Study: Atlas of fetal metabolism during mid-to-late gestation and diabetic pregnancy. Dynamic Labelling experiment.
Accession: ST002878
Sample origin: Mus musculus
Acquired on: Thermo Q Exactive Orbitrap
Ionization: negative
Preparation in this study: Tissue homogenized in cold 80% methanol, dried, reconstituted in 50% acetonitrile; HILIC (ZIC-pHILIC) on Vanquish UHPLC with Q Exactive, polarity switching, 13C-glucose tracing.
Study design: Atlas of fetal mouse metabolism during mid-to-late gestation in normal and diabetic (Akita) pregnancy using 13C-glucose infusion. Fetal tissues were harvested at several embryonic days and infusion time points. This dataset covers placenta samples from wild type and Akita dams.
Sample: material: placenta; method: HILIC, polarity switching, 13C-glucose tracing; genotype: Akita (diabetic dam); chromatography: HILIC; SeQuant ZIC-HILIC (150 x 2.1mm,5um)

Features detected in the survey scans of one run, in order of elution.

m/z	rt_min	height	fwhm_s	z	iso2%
191.922	0.27	7.1e3	24	-	-
304.855	0.39	7.9e3	28	-	-
92.927	0.45	2.6e4	45	-	-
460.821	0.45	7.5e3	41	-	-
139.039	0.45	6.8e3	72	-	-
306.853	0.45	5.9e3	20	-	-
238.884	0.51	1.1e4	34	-	-
344.848	0.51	7.3e3	14	-	-
120.947	0.51	6.9e3	28	-	-
408.827	0.51	6.9e3	34	-	-
132.928	0.51	6.3e3	27	-	-
298.155	0.51	6.1e3	24	-	-
76.958	0.56	7.9e3	31	-	-
158.943	0.56	7.4e3	31	-	-
240.881	0.62	7.8e3	24	-	-
541.904	0.62	6.8e3	34	-	-
140.045	0.68	7.9e3	51	-	-
328.167	0.68	7.2e3	44	-	-
125.023	0.68	6.4e3	72	-	-
196.097	0.73	6.5e3	68	-	-
193.049	0.73	5.8e3	21	-	-
226.180	0.73	5.6e3	44	-	-
199.953	0.73	5.0e3	24	-	-
93.008	0.79	6.7e3	61	-	-
285.270	0.79	5.5e3	20	-	-
194.081	0.84	6.9e3	68	-	-
105.054	0.90	5.9e3	51	-	-
167.070	0.90	5.5e3	24	-	-
278.927	1.01	5.3e3	30	-	-
216.088	1.07	7.7e3	27	-	-
399.882	1.07	7.4e3	44	-	-
161.045	1.07	7.0e3	44	-	-
162.030	1.07	6.0e3	47	-	-
560.809	1.13	7.2e3	37	-	-
134.071	1.13	6.5e3	30	-	-
183.066	1.13	6.5e3	48	-	-
155.946	1.13	6.4e3	44	-	-
297.046	1.13	6.1e3	44	-	-
153.054	1.13	5.9e3	41	-	-
199.953	1.13	5.8e3	20	-	-
206.949	1.18	9.7e4	94	-	-
392.888	1.18	7.2e3	37	-	-
319.898	1.18	7.0e3	27	-	-
193.086	1.18	6.3e3	30	-	-
605.883	1.18	6.3e3	37	-	-
327.984	1.18	5.8e3	30	-	-
312.913	1.24	6.5e4	88	-	-
336.899	1.24	7.6e3	37	-	-
433.948	1.24	7.4e3	30	-	-
499.919	1.24	7.3e3	44	-	-
465.833	1.24	7.1e3	51	-	-
280.982	1.24	7.0e3	65	-	-
377.141	1.24	6.9e3	54	-	-
110.043	1.24	6.7e3	37	-	-
142.050	1.24	6.7e3	24	-	-
200.093	1.24	6.5e3	17	-	-
369.887	1.24	6.1e3	34	-	-
393.955	1.30	9.4e3	44	-	-
391.869	1.30	8.9e3	54	-	-
202.951	1.30	7.7e3	24	-	-
351.191	1.30	7.6e3	34	-	-
140.985	1.30	7.5e3	20	-	-
130.991	1.30	7.5e3	20	-	-
460.846	1.30	7.2e3	24	-	-
207.138	1.30	6.6e3	51	-	-
259.105	1.30	6.5e3	47	-	-
184.061	1.30	6.2e3	37	-	-
180.065	1.30	6.0e3	54	-	-
94.982	1.35	9.4e3	51	-	-
276.931	1.35	8.8e3	68	-	-
109.984	1.35	7.7e3	41	-	-
540.818	1.35	6.5e3	34	-	-
254.103	1.35	5.6e3	27	-	-
141.066	1.35	5.1e3	24	-	-
298.913	1.41	1.4e4	44	-	-
232.924	1.41	9.9e3	75	-	-
173.956	1.41	9.2e3	51	-	-
466.850	1.41	6.5e3	34	-	-
137.059	1.41	6.1e3	34	-	-
156.954	1.41	5.9e3	37	-	-
771.515	1.57	1.7e5	13	-	-
473.281	1.57	1.1e5	13	-	-
770.506	1.57	8.3e4	13	-	-
294.180	1.57	5.3e4	10	-	-
410.220	1.63	2.0e5	10	-	-
197.153	1.63	1.9e5	16	-	-
774.539	1.63	1.9e5	18	-	-
249.148	1.63	1.1e5	21	-	-
250.144	1.63	5.1e4	10	-	-
750.541	1.68	1.7e5	9	-	-
742.537	1.68	1.2e5	15	-	-
536.502	1.73	2.2e5	15	-	-
224.128	1.73	2.1e5	14	-	-
512.266	1.73	1.8e5	8	-	-
892.567	1.73	1.7e5	14	-	-
336.326	1.73	1.6e5	21	-	-
890.552	1.73	1.6e5	14	-	-
220.146	1.73	1.0e5	24	-	-
93.619	1.73	9.3e4	20	-	-
169.122	1.73	9.2e4	27	-	-
167.053	1.73	4.5e4	21	-	-
840.536	1.78	2.2e5	17	-	-
816.536	1.78	2.1e5	17	1	-
239.059	1.78	2.0e5	17	-	-
182.117	1.78	1.8e5	14	-	-
184.133	1.78	1.6e5	20	-	-
141.091	1.78	1.6e5	14	-	-
198.112	1.78	1.5e5	14	-	-
572.480	1.78	1.5e5	11	-	-
233.153	1.78	1.4e5	17	-	-
139.111	1.78	1.4e5	14	-	-
238.127	1.78	1.3e5	33	-	-
852.573	1.78	1.2e5	14	-	-
337.213	1.78	1.2e5	12	-	-
377.219	1.78	1.1e5	18	-	-
828.573	1.78	7.9e4	20	-	-
235.169	1.78	7.6e4	30	-	-
93.730	1.78	5.3e4	11	-	-
200.128	1.82	2.2e5	27	-	-
391.199	1.82	2.2e5	14	-	-
324.216	1.82	1.7e5	14	-	-
826.557	1.82	1.4e5	30	-	-
194.081	1.82	1.0e5	8	-	-
173.117	1.82	8.5e4	20	-	-
221.153	1.82	8.4e4	30	-	-
153.091	1.82	6.9e4	27	-	-
697.477	1.82	6.1e4	20	-	-
326.232	1.87	2.0e5	17	-	-
171.101	1.87	1.7e5	27	-	-
84.841	1.87	8.1e4	15	-	-
238.108	1.87	7.7e4	37	-	-
127.075	1.87	6.9e4	40	-	-
145.086	1.87	6.2e4	19	-	-
118.898	1.87	5.1e4	20	-	-
169.086	1.87	4.3e4	40	-	-
138.055	1.92	1.9e5	9	-	-
196.133	1.92	1.6e5	15	-	-
228.159	1.92	1.5e5	12	-	-
419.255	1.92	1.1e5	16	-	-
155.070	1.92	1.1e5	24	-	-
113.059	1.92	9.1e4	19	-	-
183.101	1.92	8.4e4	30	-	-
149.059	1.92	7.4e4	19	-	-
105.044	1.92	4.8e4	25	-	-
854.588	1.92	4.7e4	16	-	-
199.096	1.92	4.3e4	19	-	-
344.243	1.97	1.3e5	12	-	-
157.086	1.97	1.2e5	34	-	-
99.044	1.97	9.8e4	16	-	-
286.176	1.97	9.2e4	12	-	-
381.203	1.97	8.3e4	13	-	-
184.097	1.97	7.5e4	24	-	-
297.243	1.97	5.7e4	16	-	-
235.108	2.02	2.1e5	13	-	-
136.039	2.02	2.0e5	13	-	-
164.034	2.02	1.6e5	10	-	-
137.023	2.02	9.4e4	10	-	-
226.107	2.02	8.1e4	16	-	-
185.081	2.02	6.1e4	13	-	-
171.065	2.02	5.6e4	88	-	-
201.076	2.02	5.5e4	13	-	-
203.091	2.02	4.1e4	13	-	-
134.893	2.07	1.7e5	16	-	-
185.117	2.07	1.5e5	13	-	-
123.055	2.07	1.2e5	13	-	-
152.070	2.07	1.2e5	13	-	-
102.063	2.07	8.7e4	13	-	-
140.070	2.07	8.4e4	43	-	-
199.060	2.07	7.0e4	16	-	-
187.096	2.07	6.8e4	22	-	-
101.023	2.07	6.2e4	19	-	-
159.065	2.07	5.2e4	16	-	-
213.148	2.07	4.8e4	13	-	-
187.060	2.07	4.8e4	13	-	-
143.034	2.07	4.6e4	16	-	-
297.152	2.07	4.1e4	88	-	-
183.138	2.07	3.7e4	16	-	-
339.198	2.07	3.4e4	207	-	-
127.039	2.07	3.2e4	26	-	-
116.927	2.13	7.4e4	59	-	-
170.100	2.13	5.3e4	42	-	-
100.021	2.13	5.0e4	39	-	-
246.056	2.13	4.2e4	26	-	-
162.959	2.18	2.0e5	82	-	-
334.895	2.18	1.7e5	53	-	-
172.957	2.18	1.5e5	86	-	-
400.866	2.18	1.4e5	43	-	-
294.903	2.18	1.3e5	56	-	-
231.076	2.18	1.0e5	36	-	-
283.081	2.18	9.5e4	50	-	-
277.924	2.18	8.7e4	56	-	-
215.046	2.18	6.7e4	134	-	-
139.006	2.18	6.6e4	59	-	-
312.010	2.18	5.5e4	66	-	-
99.924	2.18	2.9e4	69	-	-
253.130	2.18	2.6e4	23	-	-
483.945	2.18	2.5e4	50	-	-
188.070	2.18	2.1e4	23	-	-
361.003	2.18	1.6e4	53	-	-
96.968	2.18	1.4e4	19	-	-
